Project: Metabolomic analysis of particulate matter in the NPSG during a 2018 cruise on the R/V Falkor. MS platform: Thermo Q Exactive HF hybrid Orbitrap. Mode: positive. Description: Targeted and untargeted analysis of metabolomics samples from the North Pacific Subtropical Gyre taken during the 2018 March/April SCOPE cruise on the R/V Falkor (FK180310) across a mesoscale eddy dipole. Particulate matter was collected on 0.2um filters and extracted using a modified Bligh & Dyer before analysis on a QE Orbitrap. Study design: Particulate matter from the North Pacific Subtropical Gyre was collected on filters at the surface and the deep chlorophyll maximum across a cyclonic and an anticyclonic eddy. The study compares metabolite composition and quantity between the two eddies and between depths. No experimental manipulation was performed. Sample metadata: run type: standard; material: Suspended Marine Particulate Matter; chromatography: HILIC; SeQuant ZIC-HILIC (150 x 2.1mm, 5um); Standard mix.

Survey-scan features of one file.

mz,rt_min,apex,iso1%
336.326,1.58,1.1e5,-
291.180,1.58,1.1e5,-
438.270,1.58,7.0e4,-
331.175,1.58,6.9e4,-
116.118,1.58,5.6e4,-
265.143,1.58,5.0e4,-
259.154,1.58,4.6e4,-
267.122,1.60,9.2e4,-
347.139,1.60,7.1e4,-
199.169,1.60,4.9e4,-
231.123,1.61,1.1e5,-
479.245,1.61,9.4e4,-
101.024,1.61,9.2e4,-
150.027,1.61,8.7e4,-
247.123,1.61,7.5e4,-
281.175,1.61,5.6e4,-
262.129,1.61,5.4e4,-
394.207,1.61,4.7e4,-
333.123,1.63,9.6e4,-
319.145,1.64,1.1e5,-
191.118,1.64,1.1e5,-
115.039,1.64,9.1e4,-
98.985,1.64,8.2e4,-
205.122,1.64,6.4e4,-
295.190,1.64,6.4e4,-
160.076,1.64,5.9e4,-
396.037,1.64,5.8e4,-
197.081,1.64,5.8e4,-
197.154,1.66,1.2e5,-
283.117,1.66,1.1e5,-
366.212,1.66,1.1e5,-
206.102,1.66,9.1e4,-
357.191,1.66,7.8e4,-
122.105,1.66,6.6e4,-
202.086,1.66,6.4e4,-
199.181,1.66,6.3e4,-
89.060,1.67,9.0e4,-
236.149,1.67,7.3e4,-
420.171,1.67,7.0e4,-
396.223,1.67,6.7e4,-
177.091,1.69,1.2e5,-
279.093,1.69,8.6e4,-
346.186,1.69,6.0e4,-
192.102,1.69,6.0e4,-
201.076,1.70,1.2e5,-
165.195,1.70,1.1e5,-
317.160,1.70,7.6e4,-
180.159,1.70,7.1e4,-
232.191,1.70,6.4e4,-
272.186,1.70,6.4e4,-
196.097,1.70,6.2e4,-
237.112,1.70,5.5e4,-
188.071,1.70,5.4e4,-
214.144,1.70,5.3e4,-
151.179,1.73,9.1e4,-
239.089,1.75,6.1e4,-
221.153,1.75,5.4e4,-
364.197,1.76,1.1e5,-
285.132,1.76,1.1e5,-
257.107,1.76,8.6e4,-
144.044,1.76,8.4e4,-
278.211,1.76,7.3e4,-
257.100,1.76,6.1e4,-
199.133,1.78,1.2e5,-
151.148,1.78,1.0e5,-
287.118,1.78,1.0e5,-
150.091,1.78,9.5e4,-
157.134,1.78,8.3e4,-
167.143,1.78,7.7e4,-
253.180,1.78,7.5e4,-
325.201,1.78,7.1e4,-
198.149,1.78,6.8e4,-
329.158,1.78,6.5e4,-
243.159,1.78,6.4e4,-
160.105,1.78,6.2e4,-
301.097,1.79,1.0e5,-
187.144,1.79,5.4e4,-
229.172,1.81,1.1e5,-
313.095,1.81,9.8e4,-
96.089,1.81,7.6e4,-
114.559,1.81,7.5e4,-
184.105,1.81,6.0e4,-
274.274,1.82,7.5e4,-
332.170,1.84,1.1e5,-
175.112,1.84,7.6e4,-
121.966,1.84,7.2e4,-
271.116,1.85,1.2e5,-
241.107,1.85,1.1e5,-
302.160,1.85,1.1e5,-
316.175,1.85,8.7e4,-
360.201,1.85,7.1e4,-
289.097,1.85,6.8e4,-
366.176,1.85,6.7e4,-
346.186,1.85,6.3e4,-
142.086,1.85,5.3e4,-
172.116,1.87,7.6e4,-
172.133,1.87,7.4e4,-
390.212,1.87,6.3e4,-
269.138,1.88,1.2e5,-
273.102,1.88,7.6e4,-
337.118,1.88,7.2e4,-
147.080,1.88,6.8e4,-
108.081,1.88,6.0e4,-
315.300,1.88,5.8e4,-
396.223,1.88,5.8e4,-
186.113,1.90,1.2e5,-
204.066,1.90,1.2e5,-
266.223,1.90,1.0e5,-
297.094,1.90,9.8e4,-
313.164,1.90,8.4e4,-
264.180,1.90,7.6e4,-
247.118,1.90,7.3e4,-
418.243,1.90,6.9e4,-
222.149,1.90,6.6e4,-
434.239,1.90,6.3e4,-
191.107,1.91,8.9e4,-
434.186,1.91,7.3e4,-
161.132,1.91,7.0e4,-
173.117,1.91,6.5e4,-
69.034,1.93,6.8e4,-
149.082,1.93,6.5e4,-
244.191,1.94,8.3e4,-
315.180,1.94,7.9e4,-
374.217,1.94,7.1e4,-
126.091,1.94,6.7e4,-
304.212,1.94,6.3e4,-
159.117,1.94,6.1e4,-
137.133,1.94,5.7e4,-
331.175,1.96,6.0e4,-
273.170,1.96,4.9e4,-
235.092,1.97,1.2e5,-
311.103,1.97,1.1e5,-
151.123,1.97,8.7e4,-
257.100,1.97,6.0e4,-
296.170,1.99,8.6e4,-
252.144,1.99,8.2e4,-
264.181,2.00,6.9e4,-
253.180,2.00,6.2e4,-
138.099,2.04,5.3e4,-
117.103,2.05,4.8e4,-
152.128,2.07,1.0e5,-
102.034,2.07,5.9e4,-
136.076,2.07,4.9e4,-
136.087,2.07,4.9e4,-
195.123,2.08,9.2e4,-
205.107,2.08,8.5e4,-
142.123,2.08,7.8e4,-
122.105,2.08,5.6e4,-
438.270,2.08,5.2e4,-
320.134,2.10,7.2e4,-
312.113,2.11,1.0e5,-
60.045,2.11,5.5e4,-
221.117,2.11,5.4e4,-
450.270,2.11,5.3e4,-
108.081,2.13,6.0e4,-
262.129,2.14,9.4e4,-
181.026,2.14,7.4e4,-
340.196,2.14,6.8e4,-
192.102,2.14,5.9e4,-
187.144,2.16,1.2e5,-
334.150,2.16,1.2e5,-
168.102,2.16,9.1e4,-
207.102,2.16,7.7e4,-
153.077,2.16,6.5e4,-
214.144,2.16,5.8e4,-
193.086,2.16,5.6e4,-
151.087,2.17,1.1e5,-
273.133,2.17,1.1e5,-
306.154,2.17,1.1e5,-
347.103,2.17,1.1e5,-
318.155,2.17,1.0e5,-
242.139,2.17,9.7e4,-
245.139,2.17,9.1e4,-
289.098,2.17,9.1e4,-
274.128,2.17,8.6e4,-
275.149,2.17,7.9e4,-
196.097,2.17,7.7e4,-
251.127,2.17,7.5e4,-
272.149,2.17,7.3e4,-
197.081,2.17,7.3e4,-
138.055,2.17,7.2e4,-
159.065,2.17,6.8e4,-
354.212,2.17,6.3e4,-
317.159,2.17,6.0e4,-
169.134,2.19,1.2e5,-
160.097,2.19,7.9e4,-
226.144,2.19,5.9e4,-
142.086,2.22,6.2e4,-
202.108,2.23,1.1e5,-
225.123,2.23,6.2e4,-
156.102,2.25,1.0e5,-
226.107,2.25,8.2e4,-
199.041,2.25,8.2e4,-
240.123,2.25,6.8e4,-
333.123,2.25,6.7e4,-
138.102,2.25,5.7e4,-
214.107,2.25,5.5e4,-
217.159,2.26,1.1e5,-
228.072,2.26,7.6e4,-
315.301,2.26,7.2e4,-
